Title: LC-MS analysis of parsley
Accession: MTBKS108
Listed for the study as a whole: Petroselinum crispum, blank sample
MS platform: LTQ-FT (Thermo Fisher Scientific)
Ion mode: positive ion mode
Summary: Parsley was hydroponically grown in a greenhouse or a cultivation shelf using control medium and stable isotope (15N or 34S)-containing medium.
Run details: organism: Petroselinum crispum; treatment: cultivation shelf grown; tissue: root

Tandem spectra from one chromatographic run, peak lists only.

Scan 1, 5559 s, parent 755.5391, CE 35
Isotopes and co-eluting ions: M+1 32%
314.0060;32,325.8408;36,405.1479;83,439.6796;32,473.1796;45,475.1096;44,479.4009;50,493.2853;35,499.3709;66,502.5459;60,556.4926;94,570.6454;38,585.5082;44,595.4247;66,603.3996;86,606.7064;47,608.5181;47,612.4430;41,652.2676;38,657.1531;53,670.5673;47,680.3713;59,693.5209;38,701.2465;41,707.6248;47,711.5180;77,737.3444;100,738.5556;32

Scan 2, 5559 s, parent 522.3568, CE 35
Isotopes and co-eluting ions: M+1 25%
184.0318;36,185.1183;5,504.4003;36,505.4812;100

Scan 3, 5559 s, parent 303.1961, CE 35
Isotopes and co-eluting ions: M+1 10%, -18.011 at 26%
110.9542;11,152.9592;24,173.0886;6,177.0128;5,179.0632;7,191.0937;17,201.0734;6,205.1361;11,215.2310;8,219.1792;10,233.1161;7,243.2392;58,257.2103;8,259.1243;4,261.1471;100,275.2617;24,285.2308;39

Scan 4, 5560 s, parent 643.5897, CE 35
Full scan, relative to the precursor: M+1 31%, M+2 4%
253.1632;6,301.9631;7,309.0857;7,323.2181;9,342.3779;5,392.0504;6,427.6732;9,437.2329;9,458.5410;13,462.1573;10,485.3077;6,513.4395;10,518.5113;9,523.3986;6,527.3077;7,530.9987;9,541.6956;18,546.8257;9,550.5638;5,557.1824;12,583.8366;5,584.6277;7,591.8336;6,599.3595;7,604.0281;6,608.3038;10,625.4808;100,626.6411;16

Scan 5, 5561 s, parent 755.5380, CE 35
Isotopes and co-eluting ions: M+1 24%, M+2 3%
290.7654;11,329.2896;10,333.0328;10,349.1807;12,377.4240;14,390.1515;12,394.3776;10,479.8422;20,511.3722;12,512.0895;10,520.2659;14,525.2570;20,552.5462;15,558.6349;13,567.6187;11,571.0204;12,603.4372;16,608.6053;27,615.6999;15,619.3940;11,640.5825;12,679.2485;26,684.2245;10,711.0857;25,716.0259;13,723.5670;11,736.5392;43,737.4595;100

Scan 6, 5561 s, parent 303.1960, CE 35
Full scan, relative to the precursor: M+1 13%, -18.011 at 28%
110.9781;11,152.8904;27,159.0681;5,173.0203;6,179.0632;10,191.0537;17,201.1002;7,205.1346;11,215.1793;8,219.1931;11,233.1282;6,243.1625;71,257.2267;8,259.2141;4,261.1625;100,275.2698;24,285.1904;43

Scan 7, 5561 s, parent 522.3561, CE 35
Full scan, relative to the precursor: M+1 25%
184.0669;50,185.1272;7,504.5045;95,505.4195;100

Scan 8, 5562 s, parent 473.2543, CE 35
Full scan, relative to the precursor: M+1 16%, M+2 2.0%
165.0909;63,175.0232;49,191.0917;67,193.1147;84,199.0456;56,203.1979;46,217.2193;66,227.2104;48,233.1774;51,245.2510;73,246.1545;50,258.2316;57,269.2957;54,273.2637;51,286.2542;57,296.2687;82,297.2703;63,299.2148;54,311.2530;82,314.2150;80,315.3528;73,339.2794;100,340.2914;73,349.3738;60,353.3976;47,367.2667;57,381.3035;61,455.2475;98

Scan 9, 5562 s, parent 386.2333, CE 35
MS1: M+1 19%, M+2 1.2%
216.1849;8,218.1816;6,258.2990;9,284.1777;100,302.2879;8,326.2549;64,344.2828;50

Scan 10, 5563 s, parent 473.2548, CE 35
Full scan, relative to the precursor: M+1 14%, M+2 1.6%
164.9391;39,171.0334;39,185.1169;50,193.1749;72,199.0269;51,201.2183;32,203.0980;50,217.1517;60,227.1851;35,245.1855;86,255.0932;33,269.1960;33,273.2127;65,286.2526;50,287.2746;47,296.2407;100,297.2689;45,311.2098;57,314.3142;73,315.2349;45,339.3366;66,340.3571;66,363.3542;56,367.2551;41,368.2254;40,377.2813;59,381.4095;95,455.3745;41

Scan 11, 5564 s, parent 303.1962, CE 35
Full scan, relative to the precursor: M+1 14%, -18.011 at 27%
110.9309;13,153.0190;26,159.0738;5,179.0458;6,191.0164;16,201.1590;5,205.1165;9,215.1938;6,219.2034;11,233.2104;5,243.1808;57,257.2879;4,261.1866;100,275.2678;20,285.1924;38

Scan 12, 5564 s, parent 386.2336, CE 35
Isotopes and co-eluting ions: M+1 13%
216.1384;10,218.1309;6,258.3112;8,284.1608;100,302.3246;7,326.2579;59,344.2689;39

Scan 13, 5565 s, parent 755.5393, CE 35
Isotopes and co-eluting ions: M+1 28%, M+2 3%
297.0541;13,315.3763;15,408.8931;15,442.1237;15,459.4513;16,479.7648;17,495.4920;17,497.7323;18,498.5505;13,499.2720;29,502.4959;17,514.5387;15,517.2881;16,519.0300;12,529.7471;13,542.5140;16,626.3245;16,628.7573;22,658.6099;17,667.7952;18,690.4042;15,710.2178;60,711.5461;15,713.8649;16,715.3108;44,719.6575;24,724.8055;16,738.3420;100

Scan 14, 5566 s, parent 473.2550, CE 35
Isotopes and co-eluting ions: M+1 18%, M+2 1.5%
145.0881;35,159.0682;42,193.1017;57,203.1131;54,217.0555;52,226.0981;43,227.2326;41,231.2025;37,245.1778;58,247.1346;41,248.1677;41,269.1220;61,273.0841;57,286.3025;48,287.2866;55,296.3497;70,297.2216;57,311.2661;59,314.1916;100,315.2972;64,325.2546;38,339.1408;80,340.1900;50,349.2474;37,367.3810;52,381.3707;71,395.4317;39,455.4134;34

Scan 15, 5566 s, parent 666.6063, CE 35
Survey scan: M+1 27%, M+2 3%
231.0658;21,241.2966;17,290.1862;14,349.6688;21,416.3867;31,465.0597;19,474.4396;19,489.2037;17,499.2203;40,513.5687;14,533.5490;27,554.3066;21,560.3550;24,604.6212;23,606.4593;55,623.5394;23,624.1673;26,631.0208;69,648.3628;100,649.3654;36

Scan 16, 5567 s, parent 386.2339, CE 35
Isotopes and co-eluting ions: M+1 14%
216.2756;9,218.1985;5,258.2312;9,284.2047;100,302.3513;9,326.2375;62,344.3976;49

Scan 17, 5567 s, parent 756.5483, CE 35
390.6702;12,407.2107;18,435.3908;33,473.4536;10,497.4728;12,504.3546;15,514.3651;14,533.5491;22,621.3593;18,662.2552;15,664.1319;12,670.0021;13,671.4799;15,692.2191;17,696.8122;23,709.9343;22,719.4877;14,720.5975;17,724.1556;12,727.8494;20,738.2932;100,739.1910;19,746.9815;39

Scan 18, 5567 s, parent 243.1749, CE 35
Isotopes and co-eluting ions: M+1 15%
104.9528;6,107.0038;7,116.9915;19,119.0663;6,128.9175;12,131.0648;21,133.0188;8,140.9456;9,143.0786;12,144.9884;61,147.0611;10,155.0173;14,157.0558;7,159.0670;80,160.9913;12,169.0847;12,171.0475;6,172.9935;100,175.1504;5,177.1451;6,183.0779;9,186.0730;6,187.1436;30,197.1342;5,199.1369;11,201.0676;42,215.1779;24,225.1765;24

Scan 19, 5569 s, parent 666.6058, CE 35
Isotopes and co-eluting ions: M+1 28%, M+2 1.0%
197.2466;20,327.1163;15,336.1768;17,346.1595;12,441.2978;12,457.2181;23,462.4049;26,494.2833;39,497.4568;22,501.8083;30,516.3127;16,538.3699;15,550.5131;19,573.2520;22,606.4456;22,617.6119;33,620.8240;14,635.0226;22,642.8260;14,648.4002;100,649.5984;99,657.0769;29

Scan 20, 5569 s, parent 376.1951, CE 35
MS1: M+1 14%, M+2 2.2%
173.1082;9,186.0805;16,187.1824;6,200.1135;15,201.2262;5,215.1757;6,220.0623;22,226.0118;60,243.1539;27,249.9795;13,258.2352;56,270.3125;60,272.2520;10,275.1529;100,276.2241;49,278.1656;71,286.3090;6,288.2420;19,292.1407;13,300.9908;7,304.2289;92,312.2830;8,322.2888;16,330.2454;30,332.3019;8,347.2382;6,348.3044;17,358.3510;45

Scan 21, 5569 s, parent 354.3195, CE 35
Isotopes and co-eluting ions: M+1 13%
295.2538;8,313.2228;100,331.1151;44,336.3452;10

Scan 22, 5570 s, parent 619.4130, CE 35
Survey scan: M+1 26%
288.0755;5,409.3785;27,410.4272;56,411.3439;19,425.4264;100,465.7623;7,473.2925;6,489.0630;4,576.6707;14,577.5694;4,583.6485;14,586.4388;6,587.6041;9,600.6631;12,601.4370;80

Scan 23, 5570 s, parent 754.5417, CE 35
418.1581;12,437.0665;11,442.4532;11,463.4084;9,488.4957;11,492.1566;9,494.6038;9,515.6515;13,516.5220;18,523.3043;8,528.2430;20,537.7999;7,554.0515;10,580.4354;9,590.5576;9,605.2795;9,607.4980;9,608.4749;9,693.9168;19,709.9572;23,710.7614;8,713.2057;15,718.2318;16,735.2758;31,736.2537;100

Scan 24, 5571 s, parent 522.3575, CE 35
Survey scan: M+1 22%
184.0738;27,504.3952;100

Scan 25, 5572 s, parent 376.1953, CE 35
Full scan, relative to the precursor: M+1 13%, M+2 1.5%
172.0386;6,173.0695;8,186.0802;8,187.1474;6,200.1092;18,213.9815;7,216.2379;9,220.1430;23,226.0808;71,238.0962;6,242.7409;15,250.1223;10,258.1446;64,260.0349;6,270.2789;73,275.1536;90,276.1514;54,278.1029;91,288.2239;18,292.2336;13,298.2412;7,304.1928;100,310.2007;8,312.2158;6,330.1394;29,332.3419;17,348.3034;21,358.3825;46

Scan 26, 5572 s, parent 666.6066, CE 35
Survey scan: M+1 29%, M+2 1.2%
222.2420;18,282.2793;13,351.2850;17,434.3409;18,436.4915;11,461.3760;13,474.2870;26,479.2828;24,482.3976;13,494.4293;20,496.1540;14,548.6973;10,568.1492;16,590.7196;32,603.7277;18,610.7961;11,622.3661;47,625.0659;44,630.1583;16,630.7700;13,634.7007;18,638.8351;10,648.5959;100,650.3199;38

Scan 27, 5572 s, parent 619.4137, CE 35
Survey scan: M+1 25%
288.2465;4,409.3658;39,410.3665;74,411.4716;8,423.8137;6,424.7637;16,425.3896;100,466.3392;9,479.6960;4,489.3300;9,541.8247;5,573.2748;9,575.3142;8,576.4849;8,577.7323;6,583.4984;13,587.5679;10,601.3824;63

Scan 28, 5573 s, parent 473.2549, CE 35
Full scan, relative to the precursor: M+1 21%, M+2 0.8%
173.1286;13,191.1695;12,193.1132;24,199.0661;12,201.1509;12,226.1505;21,227.0669;20,228.2002;16,244.1755;12,245.1620;26,246.1834;14,248.2218;22,255.2293;14,273.2470;22,286.1807;21,287.2675;20,296.2876;31,297.2371;21,311.0535;18,314.3145;33,315.3256;41,340.2924;24,350.3390;15,367.3187;12,381.3294;12,382.3328;20,445.3058;19,456.5415;100

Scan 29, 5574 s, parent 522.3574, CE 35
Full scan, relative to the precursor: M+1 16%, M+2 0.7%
183.9977;36,504.4488;100

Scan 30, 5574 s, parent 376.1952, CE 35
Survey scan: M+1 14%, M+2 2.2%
173.1176;9,186.1160;14,187.1072;7,200.0913;14,214.1390;8,216.2099;11,220.1140;21,225.9670;74,243.1659;35,250.1936;8,252.2021;8,258.1981;79,260.1992;7,270.1819;74,272.2510;7,275.0987;92,276.2489;51,278.0907;100,288.1500;23,292.2014;18,301.2369;7,304.2774;100,322.3270;7,329.7928;7,330.4090;22,332.3529;15,348.3700;23,358.3190;52
